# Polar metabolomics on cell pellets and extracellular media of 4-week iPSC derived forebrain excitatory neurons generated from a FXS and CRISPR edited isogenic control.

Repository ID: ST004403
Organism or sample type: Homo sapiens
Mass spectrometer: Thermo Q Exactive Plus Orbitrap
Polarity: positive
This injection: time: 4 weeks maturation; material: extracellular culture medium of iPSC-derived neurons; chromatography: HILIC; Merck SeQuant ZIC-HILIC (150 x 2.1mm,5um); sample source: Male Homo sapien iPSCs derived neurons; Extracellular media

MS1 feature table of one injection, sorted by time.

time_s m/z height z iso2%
851 147.077 4.0e4 - -
851 168.113 4.0e4 - -
851 199.015 3.5e4 - -
851 133.086 3.5e4 - -
851 388.181 3.5e4 - -
852 89.108 6.8e5 1 -
852 125.096 3.9e4 - -
852 211.097 3.8e4 - -
854 113.060 4.8e4 - -
854 274.994 4.2e4 - -
854 103.132 4.1e4 - -
854 209.190 3.7e4 - -
854 83.050 3.6e4 - -
854 228.171 3.5e4 - -
854 75.058 3.3e4 - -
855 182.081 3.9e4 - -
855 147.068 3.2e4 - -
857 244.903 5.0e4 - -
857 123.117 3.8e4 - -
857 137.065 3.7e4 - -
857 182.093 3.1e4 - -
858 180.045 1.3e5 - -
858 203.956 8.1e4 - -
858 148.116 5.0e4 - -
858 144.077 4.9e4 - -
858 202.144 4.0e4 - -
858 213.094 3.2e4 - -
859 161.999 5.2e4 - -
859 230.175 5.0e4 - -
859 132.150 4.6e4 - -
859 193.123 4.2e4 - -
859 108.056 3.9e4 - -
859 217.191 3.5e4 - -
859 145.170 3.5e4 - -
861 173.092 4.2e4 - -
861 216.123 3.9e4 - -
861 159.157 3.3e4 - -
861 241.216 3.2e4 - -
862 166.065 1.4e5 - -
862 297.243 4.3e4 - -
862 240.143 4.3e4 - -
864 74.095 8.1e4 - -
864 212.085 4.9e4 - -
864 97.065 4.9e4 - -
864 226.180 4.5e4 - -
864 121.101 3.3e4 - -
864 124.004 3.2e4 - -
864 113.104 3.1e4 - -
865 201.973 8.6e4 - -
865 234.149 4.9e4 - -
865 120.102 4.4e4 - -
867 170.092 3.3e4 - -
868 122.007 2.1e5 - -
868 241.180 5.2e4 - -
868 311.269 3.9e4 - -
870 139.018 7.5e5 - -
870 164.107 4.9e4 - -
871 115.070 5.8e4 - -
871 205.068 3.6e4 - -
871 172.146 3.5e4 - -
871 199.170 3.4e4 - -
871 195.113 3.3e4 - -
873 89.108 7.6e5 - -
873 239.932 5.0e4 - -
873 272.186 4.9e4 - -
873 181.122 4.3e4 - -
873 373.321 3.6e4 - -
874 206.190 4.3e4 - -
874 187.945 3.7e4 - -
874 213.094 3.6e4 - -
875 151.035 6.0e4 - -
875 135.081 3.8e4 - -
877 159.100 4.4e4 - -
877 198.128 4.2e4 - -
877 105.070 4.2e4 - -
877 158.093 4.1e4 - -
877 150.055 4.0e4 - -
877 175.098 3.4e4 - -
878 105.034 5.2e4 - -
878 123.067 4.3e4 - -
878 71.069 4.1e4 - -
878 113.104 3.9e4 - -
878 208.939 3.6e4 - -
878 229.236 3.2e4 - -
880 400.244 6.0e4 - -
880 115.051 5.1e4 - -
880 103.131 4.9e4 - -
880 192.102 4.4e4 - -
880 388.181 4.0e4 - -
880 185.184 3.8e4 - -
881 197.009 6.5e4 - -
881 254.175 5.1e4 - -
881 96.958 4.8e4 - -
881 183.113 4.8e4 - -
881 146.926 4.6e4 - -
881 365.207 4.0e4 - -
881 202.144 3.7e4 - -
881 326.280 3.5e4 - -
883 378.900 3.2e4 - -
884 149.096 4.7e4 - -
884 224.165 3.9e4 - -
884 258.243 3.9e4 - -
884 398.265 3.3e4 - -
886 163.033 7.3e4 - -
886 313.176 5.5e4 - -
886 209.165 4.2e4 - -
886 269.169 3.0e4 - -
887 216.123 4.1e4 - -
887 112.062 3.7e4 - -
887 358.234 3.3e4 - -
887 179.990 2.9e4 - -
889 78.956 6.7e4 - -
889 84.064 4.4e4 - -
889 75.064 3.4e4 - -
889 164.093 3.3e4 - -
889 147.076 3.2e4 - -
890 218.896 5.8e4 - -
890 242.999 4.4e4 - -
890 173.092 3.9e4 - -
890 144.077 3.8e4 - -
890 181.122 3.7e4 - -
890 182.093 3.3e4 - -
891 173.117 4.6e4 - -
891 429.278 4.4e4 - -
893 94.046 5.1e4 - -
893 212.106 4.1e4 - -
894 160.901 5.0e4 - -
894 227.164 3.5e4 - -
894 218.949 3.3e4 - -
894 187.945 3.2e4 - -
894 184.170 3.1e4 - -
896 244.902 4.1e4 - -
896 112.040 3.7e4 - -
897 82.014 6.6e4 - -
897 202.918 6.2e4 - -
897 168.113 4.0e4 - -
897 146.926 3.3e4 - -
897 182.081 3.1e4 - -
899 88.079 4.8e4 - -
899 185.129 4.0e4 - -
899 111.075 3.7e4 - -
899 103.132 3.3e4 - -
899 285.181 3.0e4 - -
900 124.041 2.0e5 - -
900 197.017 8.5e4 - -
900 273.960 3.9e4 - -
902 106.053 3.5e4 - -
902 183.102 3.3e4 - -
903 239.932 4.0e4 - -
903 132.150 4.0e4 - -
905 167.093 5.4e4 - -
905 256.984 4.5e4 - -
905 133.086 4.3e4 - -
905 188.092 4.0e4 - -
905 358.233 3.9e4 - -
905 226.180 3.8e4 - -
905 120.102 3.5e4 - -
906 186.149 5.8e4 - -
906 198.128 4.9e4 - -
906 173.117 4.2e4 - -
906 206.190 3.4e4 - -
908 145.170 4.9e4 - -
909 195.138 4.9e4 - -
909 144.077 4.7e4 - -
910 192.102 4.3e4 - -
910 115.076 4.2e4 - -
910 161.092 3.1e4 - -
912 209.154 4.3e4 - -
912 225.196 4.2e4 - -
912 365.207 3.7e4 - -
912 121.101 3.4e4 - -
913 204.923 4.0e4 - -
913 193.122 3.8e4 - -
913 240.143 3.6e4 - -
915 280.984 7.1e4 - -
915 178.086 4.1e4 - -
915 258.243 3.9e4 - -
915 310.216 3.9e4 - -
915 187.945 3.8e4 - -
915 209.165 3.7e4 - -
915 179.990 3.6e4 - -
916 375.937 8.7e4 - -
916 107.086 4.0e4 - -
916 227.201 4.0e4 - -
916 108.056 3.8e4 - -
916 160.965 3.4e4 - -
916 158.986 3.0e4 - -
918 452.881 9.3e4 - -
918 244.902 3.8e4 - -
918 475.957 3.8e4 - -
918 106.053 3.4e4 - -
919 242.907 5.0e4 - -
919 373.322 4.3e4 - -
919 192.175 4.0e4 - -
919 140.959 3.8e4 - -
919 182.093 3.2e4 - -
922 195.088 5.0e4 - -
922 135.081 4.7e4 - -
922 232.170 4.6e4 - -
922 183.149 2.9e4 - -
